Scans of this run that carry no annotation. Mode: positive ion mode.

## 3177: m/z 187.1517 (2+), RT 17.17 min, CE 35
Mass | 57.976 | 58.993 | 60.110 | 129.906 | 157.601 | 216.179 | 286.188 | 287.260 | 300.286 | 314.305 | 315.260 | 316.271
RelativeIntensity | 19 | 21 | 15 | 4 | 9 | 12 | 100 | 17 | 7 | 37 | 10 | 6

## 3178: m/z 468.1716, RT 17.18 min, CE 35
Mass | 202.158 | 220.118 | 450.073
RelativeIntensity | 8 | 100 | 6

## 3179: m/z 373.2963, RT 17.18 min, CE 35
Mass | 244.204 | 245.203 | 286.256 | 287.291 | 314.323 | 315.242
RelativeIntensity | 40 | 42 | 5 | 10 | 52 | 100

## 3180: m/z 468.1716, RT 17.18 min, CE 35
Mass | 202.135 | 203.229 | 220.089 | 221.100 | 451.164
RelativeIntensity | 6 | 6 | 90 | 100 | 13

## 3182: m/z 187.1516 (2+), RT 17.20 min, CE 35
Mass | 58.035 | 59.033 | 60.011 | 157.638 | 216.176 | 286.209 | 287.254 | 300.322 | 314.250 | 315.263 | 316.276
RelativeIntensity | 19 | 22 | 16 | 9 | 15 | 100 | 19 | 11 | 37 | 12 | 5

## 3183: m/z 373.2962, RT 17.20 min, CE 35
Mass | 244.187 | 286.278 | 314.224
RelativeIntensity | 53 | 10 | 100

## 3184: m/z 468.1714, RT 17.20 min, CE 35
Mass | 202.185 | 220.124 | 450.065
RelativeIntensity | 7 | 100 | 6

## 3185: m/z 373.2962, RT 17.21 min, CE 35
Mass | 244.242 | 245.162 | 287.238 | 315.283
RelativeIntensity | 27 | 44 | 10 | 100

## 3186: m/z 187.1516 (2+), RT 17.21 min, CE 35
Mass | 57.992 | 59.013 | 60.107 | 61.000 | 120.028 | 158.060 | 216.169 | 217.213 | 245.242 | 286.248 | 287.259 | 288.283 | 301.287 | 314.206 | 315.287 | 316.308 | 317.327
RelativeIntensity | 20 | 29 | 18 | 5 | 5 | 10 | 5 | 11 | 5 | 29 | 100 | 12 | 9 | 6 | 43 | 7 | 6

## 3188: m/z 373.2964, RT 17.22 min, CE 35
Mass | 187.186 | 244.247 | 245.273 | 286.259 | 314.220 | 315.341
RelativeIntensity | 6 | 61 | 9 | 10 | 100 | 21

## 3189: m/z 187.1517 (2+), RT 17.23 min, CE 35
Mass | 58.041 | 59.010 | 60.029 | 157.684 | 216.232 | 286.211 | 287.225 | 300.264 | 314.317 | 315.269 | 316.270
RelativeIntensity | 19 | 19 | 16 | 11 | 14 | 100 | 20 | 9 | 39 | 10 | 4

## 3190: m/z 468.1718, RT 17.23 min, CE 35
Mass | 202.209 | 220.118 | 450.002
RelativeIntensity | 7 | 100 | 5

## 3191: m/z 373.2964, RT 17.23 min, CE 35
Mass | 244.188 | 245.191 | 286.266 | 287.258 | 314.248 | 315.237
RelativeIntensity | 33 | 43 | 4 | 10 | 34 | 100

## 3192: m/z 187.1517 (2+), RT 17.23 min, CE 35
Mass | 58.026 | 59.039 | 60.000 | 120.114 | 158.143 | 216.072 | 217.176 | 245.209 | 286.170 | 287.172 | 288.279 | 301.314 | 314.248 | 315.307 | 316.223 | 317.211
RelativeIntensity | 19 | 25 | 17 | 5 | 13 | 7 | 9 | 4 | 29 | 100 | 12 | 9 | 9 | 46 | 12 | 6

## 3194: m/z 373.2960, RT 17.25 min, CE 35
Mass | 244.227 | 245.249 | 286.288 | 314.271 | 315.311
RelativeIntensity | 57 | 10 | 10 | 100 | 21

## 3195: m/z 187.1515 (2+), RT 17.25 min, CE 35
Mass | 58.014 | 59.057 | 60.023 | 157.721 | 216.183 | 244.245 | 286.203 | 287.224 | 300.323 | 314.309 | 315.285 | 316.311
RelativeIntensity | 18 | 21 | 14 | 10 | 16 | 4 | 100 | 19 | 7 | 37 | 12 | 6

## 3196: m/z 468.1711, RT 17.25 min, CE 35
Mass | 202.122 | 220.111 | 450.033
RelativeIntensity | 6 | 100 | 4

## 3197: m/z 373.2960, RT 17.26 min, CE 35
Mass | 244.228 | 245.183 | 287.361 | 315.280
RelativeIntensity | 30 | 47 | 11 | 100

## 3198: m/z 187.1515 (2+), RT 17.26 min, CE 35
Mass | 58.001 | 58.975 | 60.099 | 120.113 | 158.126 | 216.225 | 217.155 | 219.264 | 245.392 | 286.237 | 287.242 | 288.242 | 301.359 | 314.531 | 315.303 | 316.267 | 317.339
RelativeIntensity | 18 | 30 | 17 | 5 | 12 | 8 | 12 | 5 | 4 | 33 | 100 | 11 | 12 | 11 | 42 | 14 | 7

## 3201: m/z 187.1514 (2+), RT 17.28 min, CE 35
Mass | 58.025 | 58.980 | 59.996 | 157.721 | 216.105 | 286.197 | 287.245 | 300.312 | 314.242 | 315.230 | 316.242
RelativeIntensity | 19 | 20 | 13 | 10 | 12 | 100 | 21 | 7 | 39 | 17 | 7

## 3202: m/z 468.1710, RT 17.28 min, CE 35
Mass | 202.209 | 220.138 | 450.067
RelativeIntensity | 7 | 100 | 5

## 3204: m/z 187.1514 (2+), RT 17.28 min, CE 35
Mass | 58.058 | 59.019 | 60.067 | 120.143 | 158.001 | 216.207 | 217.259 | 273.343 | 286.182 | 287.242 | 288.351 | 301.262 | 303.279 | 314.201 | 315.247 | 316.340 | 317.334
RelativeIntensity | 19 | 20 | 17 | 4 | 11 | 7 | 11 | 4 | 27 | 100 | 14 | 9 | 4 | 8 | 47 | 16 | 5

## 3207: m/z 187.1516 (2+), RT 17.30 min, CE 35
Mass | 58.014 | 58.967 | 60.000 | 157.594 | 201.067 | 216.203 | 244.316 | 272.207 | 286.178 | 287.237 | 300.302 | 314.285 | 315.320 | 316.275
RelativeIntensity | 22 | 23 | 18 | 8 | 4 | 16 | 4 | 12 | 100 | 22 | 9 | 37 | 14 | 5

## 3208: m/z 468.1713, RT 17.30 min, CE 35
Mass | 202.232 | 220.160 | 450.131
RelativeIntensity | 7 | 100 | 5

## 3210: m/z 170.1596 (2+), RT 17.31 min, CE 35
Mass | 58.091 | 59.003 | 60.115 | 140.725 | 210.131 | 238.291 | 252.214 | 253.247 | 266.225 | 280.299 | 281.197
RelativeIntensity | 23 | 28 | 16 | 10 | 4 | 15 | 100 | 14 | 9 | 29 | 8

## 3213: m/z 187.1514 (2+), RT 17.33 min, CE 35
Mass | 58.016 | 59.018 | 60.016 | 146.167 | 157.738 | 216.140 | 272.212 | 273.212 | 286.225 | 287.194 | 300.261 | 314.234 | 315.247 | 316.329
RelativeIntensity | 24 | 27 | 15 | 5 | 10 | 14 | 48 | 10 | 100 | 18 | 9 | 38 | 15 | 6

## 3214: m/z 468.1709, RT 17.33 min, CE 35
Mass | 202.086 | 220.132 | 450.047
RelativeIntensity | 8 | 100 | 6

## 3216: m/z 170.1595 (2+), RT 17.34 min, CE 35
Mass | 58.029 | 59.026 | 60.004 | 140.630 | 210.095 | 238.170 | 252.220 | 253.303 | 266.246 | 280.251 | 281.264
RelativeIntensity | 24 | 34 | 18 | 11 | 5 | 13 | 100 | 17 | 8 | 28 | 10

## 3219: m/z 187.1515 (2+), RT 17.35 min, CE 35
Mass | 58.055 | 59.046 | 60.073 | 146.154 | 157.802 | 201.235 | 216.160 | 244.220 | 272.176 | 273.341 | 286.256 | 287.315 | 300.381 | 314.223 | 315.263 | 316.292
RelativeIntensity | 32 | 34 | 13 | 17 | 8 | 4 | 17 | 5 | 100 | 15 | 89 | 13 | 6 | 34 | 10 | 8

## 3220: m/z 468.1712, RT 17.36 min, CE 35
Mass | 202.140 | 220.105 | 450.014
RelativeIntensity | 7 | 100 | 6

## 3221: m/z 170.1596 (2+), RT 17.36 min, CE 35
Mass | 58.060 | 58.967 | 60.025 | 140.706 | 238.254 | 252.219 | 253.328 | 266.185 | 280.300 | 281.290
RelativeIntensity | 20 | 29 | 15 | 11 | 13 | 100 | 12 | 8 | 30 | 8

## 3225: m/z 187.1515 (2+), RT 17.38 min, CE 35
Mass | 58.043 | 59.009 | 60.052 | 146.091 | 157.618 | 216.201 | 272.227 | 273.340 | 286.218 | 287.289 | 314.298 | 315.312
RelativeIntensity | 18 | 23 | 7 | 41 | 5 | 8 | 100 | 16 | 44 | 8 | 21 | 7

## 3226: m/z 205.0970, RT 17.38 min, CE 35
Mass | 188.198
RelativeIntensity | 100

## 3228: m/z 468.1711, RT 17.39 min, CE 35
Mass | 202.231 | 220.117 | 449.985
RelativeIntensity | 7 | 100 | 7

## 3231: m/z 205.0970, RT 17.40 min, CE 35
Mass | 188.116
RelativeIntensity | 100

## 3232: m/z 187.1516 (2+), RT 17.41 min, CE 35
Mass | 58.087 | 59.000 | 60.058 | 144.044 | 146.048 | 157.578 | 216.217 | 272.216 | 273.295 | 286.211 | 302.240 | 314.268 | 315.278
RelativeIntensity | 14 | 21 | 7 | 9 | 97 | 5 | 5 | 100 | 20 | 23 | 6 | 10 | 4

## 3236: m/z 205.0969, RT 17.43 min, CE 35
Mass | 188.100 | 189.090
RelativeIntensity | 100 | 9

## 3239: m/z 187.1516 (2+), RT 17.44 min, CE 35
Mass | 58.000 | 59.000 | 144.129 | 146.038 | 216.238 | 272.173 | 273.254 | 286.286 | 314.358
RelativeIntensity | 13 | 14 | 11 | 100 | 5 | 78 | 14 | 12 | 5

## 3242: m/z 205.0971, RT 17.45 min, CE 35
Mass | 188.091 | 189.100
RelativeIntensity | 100 | 10

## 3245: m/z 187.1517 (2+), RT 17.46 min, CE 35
Mass | 58.018 | 59.084 | 144.157 | 146.038 | 272.217 | 273.296
RelativeIntensity | 12 | 12 | 12 | 100 | 77 | 17

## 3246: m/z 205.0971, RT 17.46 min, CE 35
Mass | 189.037
RelativeIntensity | 100

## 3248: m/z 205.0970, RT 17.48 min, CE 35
Mass | 188.049 | 189.067
RelativeIntensity | 100 | 10

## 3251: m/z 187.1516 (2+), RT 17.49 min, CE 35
Mass | 57.977 | 59.017 | 144.113 | 146.001 | 272.208 | 273.231
RelativeIntensity | 14 | 13 | 11 | 100 | 89 | 16

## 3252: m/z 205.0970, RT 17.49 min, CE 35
Mass | 189.053
RelativeIntensity | 100

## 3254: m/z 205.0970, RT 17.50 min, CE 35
Mass | 188.035 | 189.055
RelativeIntensity | 100 | 9

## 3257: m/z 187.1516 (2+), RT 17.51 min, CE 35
Mass | 57.983 | 59.028 | 144.159 | 146.072 | 272.239 | 273.180
RelativeIntensity | 11 | 12 | 9 | 100 | 82 | 15

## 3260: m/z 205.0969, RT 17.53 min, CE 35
Mass | 188.139 | 189.116
RelativeIntensity | 100 | 6

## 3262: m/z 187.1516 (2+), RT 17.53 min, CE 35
Mass | 58.050 | 59.016 | 144.202 | 146.068 | 272.183 | 273.239
RelativeIntensity | 12 | 13 | 11 | 100 | 80 | 16

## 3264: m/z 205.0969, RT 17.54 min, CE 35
Mass | 188.221 | 189.117
RelativeIntensity | 5 | 100

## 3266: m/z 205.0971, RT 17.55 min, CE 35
Mass | 188.080 | 189.093
RelativeIntensity | 100 | 9

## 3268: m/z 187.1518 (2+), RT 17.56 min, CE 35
Mass | 58.020 | 59.010 | 144.138 | 146.043 | 272.237 | 273.234
RelativeIntensity | 11 | 10 | 12 | 100 | 63 | 14

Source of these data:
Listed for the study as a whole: Physcomitrium patens, blank sample
Mass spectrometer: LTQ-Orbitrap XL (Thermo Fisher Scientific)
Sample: treatment: 18O treatment; tissue: gametophore; organism: Physcomitrium patens; strain: Gransden
Project: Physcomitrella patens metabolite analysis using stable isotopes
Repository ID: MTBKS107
